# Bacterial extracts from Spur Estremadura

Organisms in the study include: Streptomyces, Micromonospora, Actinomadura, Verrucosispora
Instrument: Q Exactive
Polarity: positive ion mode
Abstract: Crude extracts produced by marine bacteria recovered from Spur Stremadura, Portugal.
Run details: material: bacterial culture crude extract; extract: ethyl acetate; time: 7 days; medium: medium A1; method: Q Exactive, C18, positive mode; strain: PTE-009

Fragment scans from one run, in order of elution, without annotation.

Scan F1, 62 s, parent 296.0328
296.0329:3 273.0166:92 255.0060:44 245.0217:25 229.0269:100 227.0111:40 224.9959:2 211.0163:49 209.0012:2 197.0005:4 153.0659:3 141.9954:3 125.0709:8 97.0766:4 87.0446:3

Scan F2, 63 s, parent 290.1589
290.1596:16 272.0093:5 266.9105:3 254.8880:2 248.8997:8 245.0954:32 238.9169:2 230.1390:3 227.1399:5 227.0850:5 226.8931:3 220.9058:3 208.8832:2 192.9110:5 185.1168:3 181.0972:52 174.9004:3 174.1129:9 167.1065:17 149.0964:2 143.0704:9 139.1117:3 125.0714:6 121.1014:6 111.0674:2 87.0446:100 85.0654:12 84.9603:4 83.0735:4

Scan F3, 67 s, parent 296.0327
296.0305:3 273.0167:88 255.0061:45 245.0219:23 229.0270:100 227.0113:35 224.9958:2 211.0163:52 197.0009:6 153.0656:3 125.0712:8 97.0764:3

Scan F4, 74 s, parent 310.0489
287.0323:100 280.1478:13 269.0215:69 259.0368:20 243.0427:94 241.0275:34 227.9362:3 225.0321:66 211.0166:4 195.0212:5 139.0870:8 136.0618:18 122.0715:6 101.0600:5 100.0762:4 90.9298:3

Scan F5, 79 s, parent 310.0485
310.0502:3 287.0324:95 286.9213:3 280.1477:17 269.0934:4 269.0217:66 266.0569:3 259.0373:15 243.0426:100 243.0177:5 241.0268:32 225.0318:63 223.0154:3 195.0218:5 172.0067:3 139.0864:10 136.0617:21 123.0744:5 122.0713:5 111.0919:3 101.0599:4

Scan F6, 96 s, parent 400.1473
400.1472:83 325.8736:8 315.0938:2 258.8940:3 253.1121:3 241.1116:27 167.0931:8 154.0429:3 150.0661:2 149.0821:4 139.0980:4 124.0866:3 123.0791:6 122.0714:100 120.0481:11 118.0327:3 115.0214:10 110.0715:4 90.9774:2 81.0453:5

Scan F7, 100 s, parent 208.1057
208.1056:59 165.0999:3 162.0071:3 148.0730:6 143.9967:30 138.0910:2 125.9863:21 125.0322:3 121.0650:8 120.9809:3 102.9706:13 84.9602:100

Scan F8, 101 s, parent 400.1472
400.1467:79 344.7117:2 325.8737:7 315.0948:2 258.8953:2 253.1106:2 241.1113:24 167.0930:7 149.0824:3 139.0980:3 137.0825:3 124.0873:4 123.0796:6 122.0714:100 120.0476:11 118.0324:3 115.0215:10 110.0717:5 90.9768:4 81.0454:4

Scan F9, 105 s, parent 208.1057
208.1056:100 165.0996:4 162.0072:3 148.0732:10 143.9967:29 138.0914:3 125.9863:20 125.0323:6 121.0649:9 120.9809:3 102.9706:13 84.9602:89 83.0221:3

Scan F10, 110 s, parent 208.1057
208.1055:100 165.0997:5 162.0073:3 148.0732:10 143.9967:28 138.0912:3 126.0911:2 125.9863:18 125.0322:6 121.0649:7 120.9808:2 102.9706:12 84.9602:87 83.0220:3

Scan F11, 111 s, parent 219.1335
188.0706:100 177.9678:6 163.1114:9 160.0391:52 132.0657:14 114.0551:7 90.9483:5 82.9456:6

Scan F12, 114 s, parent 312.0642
289.0478:100 271.0372:25 261.0532:20 247.9022:3 245.0580:69 243.9179:3 243.0426:29 227.0474:29 204.9919:7 200.9955:3 188.9959:6 186.9810:5 153.1022:4 121.9669:3 98.0961:2

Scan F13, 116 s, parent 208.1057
208.1056:93 165.0998:5 162.0075:4 148.0732:9 143.9967:33 138.0912:3 126.0917:2 125.9863:22 125.0323:6 121.0650:9 120.9811:3 102.9706:14 84.9602:100 83.0220:3

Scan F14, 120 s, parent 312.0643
289.0479:100 271.0375:21 265.9156:3 261.0543:16 245.0584:77 243.0422:27 227.0479:37 206.8947:4 204.9906:12 188.9955:6 186.9800:9 170.9849:6 146.9844:3 87.9484:3

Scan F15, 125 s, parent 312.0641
289.0476:100 271.0373:28 261.0535:18 245.0584:71 243.0428:30 241.0260:5 227.0476:33 212.1113:3 204.9905:15 189.9946:3 188.9954:9 186.9799:9 170.9855:5

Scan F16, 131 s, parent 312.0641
289.0478:100 271.0374:29 261.0533:18 247.9044:3 245.0581:73 243.0426:29 241.0270:11 227.0474:33 213.0324:2 204.9899:5 202.9744:3 200.9958:5 196.9997:3 186.9800:4 186.0216:3 173.0007:5 170.9854:2 156.9695:3 146.9857:2 117.9586:2 81.8962:2

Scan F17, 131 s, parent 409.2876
390.0994:2 334.2574:3 276.2166:4 260.1855:31 258.7484:2 223.7993:2 218.1750:62 202.1437:100 160.1337:12 142.1228:13 116.1067:3 102.0920:4 101.0601:72 98.0967:3 90.9771:4 84.0813:5

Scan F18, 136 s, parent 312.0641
312.0653:4 289.0479:100 271.0371:23 261.0533:18 247.9040:2 245.0582:68 243.0426:26 243.0049:2 241.0267:12 227.0472:32 200.9953:7 197.0010:3 186.0207:3 184.9650:3 173.0007:4 172.0053:2 156.9695:3 156.0102:2 149.0233:6 117.9587:3

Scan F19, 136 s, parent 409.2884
334.2581:2 308.2424:3 276.2166:2 260.1853:29 218.1749:39 202.1437:100 160.1333:8 142.1229:11 116.1069:2 102.0920:3 101.0601:73 98.0968:2 90.9769:6 84.0813:4

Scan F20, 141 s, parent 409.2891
308.2434:2 260.1855:33 260.1590:3 218.1750:31 218.1541:2 202.1437:100 160.1330:7 142.1230:9 102.0918:4 101.0601:74 98.0967:2 90.9772:4 84.0814:3

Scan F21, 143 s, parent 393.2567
260.1857:4 218.1750:5 202.1437:100 160.1332:11 144.1016:10 142.1224:4 102.0915:3 101.0601:76 90.9772:3

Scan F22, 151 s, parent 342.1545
342.1547:30 297.2172:3 185.1284:3 149.0231:10 90.9770:5 89.0603:4 88.0762:100

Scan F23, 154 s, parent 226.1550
209.0930:5 203.9385:3 202.9714:3 185.1284:4 184.9859:9 184.9614:8 184.9451:3 183.1123:10 179.9800:9 179.9558:16 166.0854:4 165.1020:19 162.0067:3 161.9694:100 161.9456:24 144.9659:4 143.9589:27 141.0741:5 140.9960:14 140.0705:4 139.9879:13 133.9745:8 132.9668:23 127.0948:3 126.9556:11 121.0652:3 117.9799:60 116.9721:32 115.9642:26 114.9565:46 113.9639:8 103.9396:3 99.9696:3 98.9618:5 90.9771:10 84.0812:4

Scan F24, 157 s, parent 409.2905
260.1853:100 218.1747:4 202.1435:30 200.1635:3 160.1331:7 144.1021:2 142.1227:2 101.0600:69

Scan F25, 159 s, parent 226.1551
209.0919:15 202.9541:4 185.1289:3 184.9859:8 184.9594:9 183.1129:27 179.9796:10 179.9553:14 166.0863:7 165.1022:54 161.9694:100 161.9461:21 144.9661:5 143.9587:29 141.0740:8 140.9957:16 140.0708:10 139.9880:12 138.0911:6 133.9745:8 133.9501:5 132.9667:23 127.0948:4 126.9558:10 126.0911:4 117.9799:63 116.9722:32 115.9642:32 114.9565:46 113.9639:7 110.0604:9 103.9398:5 99.9695:3 98.9616:6 90.9772:11 84.0815:13

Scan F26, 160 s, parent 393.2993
393.2958:36 260.1855:20 218.1749:84 202.1437:100 197.1282:6 160.1331:44 144.1019:4 142.1226:16 102.0917:4 101.0601:84 84.0814:5

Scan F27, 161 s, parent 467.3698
467.3690:96 420.9428:4 366.9662:4 351.7801:2 334.2581:23 308.2421:13 295.7589:2 283.1993:2 279.0987:2 276.2169:76 250.2022:8 218.1749:100 200.1652:7 174.1493:7 160.1331:34 142.1226:28 124.1125:4 116.1071:3 102.0917:4 98.0969:4 86.0967:3 84.0813:17

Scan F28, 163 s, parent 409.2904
409.2902:2 327.0639:2 281.0585:3 260.1855:100 218.1756:6 202.1437:15 200.1640:3 160.1333:7 144.1019:4 142.1224:2 101.0601:60

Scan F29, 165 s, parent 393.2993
393.2957:35 347.1129:4 329.1018:13 311.0905:7 301.1067:2 260.1855:4 244.1539:15 218.1749:100 202.1437:89 197.1283:4 160.1334:12 144.1018:2 142.1225:14 102.0917:3 101.0601:70 84.9600:4 84.0813:6

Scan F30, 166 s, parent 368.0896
368.0919:7 345.0742:56 327.0630:100 317.0792:4 309.0497:22 303.8573:5 301.0835:34 300.1908:6 299.0671:61 297.0507:6 283.0734:34 281.0575:70 270.9936:7 265.0612:5 261.0170:4 253.0636:5 251.9689:11 243.0061:9 237.0677:14 224.9955:14 209.1281:5 197.0007:6 195.0214:5 181.1335:7 152.0446:4 86.0966:4 84.0813:5 77.0164:3

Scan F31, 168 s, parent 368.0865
368.0875:4 345.0735:80 327.0612:100 327.0230:5 317.0792:7 309.0792:22 309.0455:5 304.0666:7 301.0843:55 299.0658:57 297.0536:8 283.0734:47 281.0865:16 281.0552:39 258.9996:5 253.0866:4 253.0636:5 251.8756:3 243.0054:7 240.9905:5 237.0692:5 224.9952:9 212.9945:3 209.1270:6 185.0003:5 181.1333:5 157.9897:5 139.9793:4 87.0448:3 84.9600:8

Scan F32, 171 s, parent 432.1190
432.1172:17 345.0123:2 331.9659:3 282.1154:4 253.1103:3 232.0942:6 221.1393:5 215.1256:6 208.1167:7 207.1126:6 124.0871:100 123.0792:38 110.0716:68 90.9771:22 87.0447:3

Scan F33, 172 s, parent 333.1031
310.1237:2 287.0976:100 286.8806:2 269.0867:7 265.1159:18 248.1002:3 243.1078:2 134.0962:2 104.0086:2 98.9845:10 91.0545:3 90.9771:92

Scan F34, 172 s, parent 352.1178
347.1118:17 334.1356:2 329.1018:100 322.1367:10 319.1177:13 311.0899:24 306.1061:3 301.1066:69 292.1260:8 288.0948:6 283.0956:24 265.0841:3 227.0746:4 226.0683:7 210.0491:2 208.1053:2 167.0428:6 165.1003:6 102.9705:2 84.9602:37

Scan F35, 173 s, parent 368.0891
368.0894:5 345.0734:67 327.0623:100 317.0785:9 309.0772:10 304.0658:4 301.0842:45 299.0675:69 297.0529:11 283.0735:37 281.0810:4 281.0564:9 271.0003:2 257.0218:5 240.9908:4 211.0165:5 209.1283:3 207.1124:2 185.0011:4 157.9896:2 86.0955:2 84.9587:3

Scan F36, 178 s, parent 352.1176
352.1217:4 347.1128:11 329.1020:100 319.1182:11 319.0450:3 311.0903:36 306.1326:15 301.1068:86 292.1283:6 288.0953:10 288.0449:3 287.0925:3 283.0960:30 265.0878:5 248.0881:3 167.0428:6 165.1006:7 160.8944:3 112.0761:3 103.9476:3 90.9770:3 87.0447:5 84.9603:29

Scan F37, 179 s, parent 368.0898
368.0894:4 345.0734:45 327.0629:100 317.0788:6 309.0754:3 304.0667:9 303.0635:4 301.0843:29 299.0683:80 299.0379:3 297.0524:8 286.0562:2 283.0737:26 281.0565:12 260.0766:3 257.0230:2 240.9901:3 211.0167:3 87.0446:2

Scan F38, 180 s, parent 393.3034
347.1125:5 329.1014:17 318.2276:2 301.1066:4 292.2115:3 259.2018:2 244.1541:73 218.1749:41 202.1436:22 176.1279:3 160.1333:2 144.1018:4 142.1228:4 102.0917:9 101.0601:100 84.9603:5 84.0814:7

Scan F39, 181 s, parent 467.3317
318.2271:8 283.2015:7 276.2167:45 267.1339:5 218.1749:4 202.1437:100 201.1961:5 185.1282:4 184.1694:5 168.1018:3 142.1226:13 102.0915:3 101.0601:61 100.0396:2 98.0968:3 86.0970:3 84.0813:4

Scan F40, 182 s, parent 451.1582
451.1579:94 391.1994:2 384.1159:2 358.1359:21 315.0946:3 292.1221:19 283.1263:2 281.1077:4 276.2179:3 265.1138:2 260.1861:7 253.1122:3 215.0928:4 202.1427:6 199.1008:7 171.0584:9 169.0431:6 167.0928:11 160.1334:2 154.0441:2 154.0327:3 150.0665:3 149.0826:7 144.1019:9 139.0979:6 137.0824:3 137.0711:4 124.0872:6 123.0789:7 122.0714:100 115.0214:13 110.0719:4 101.0600:5 94.0292:6 81.0453:8
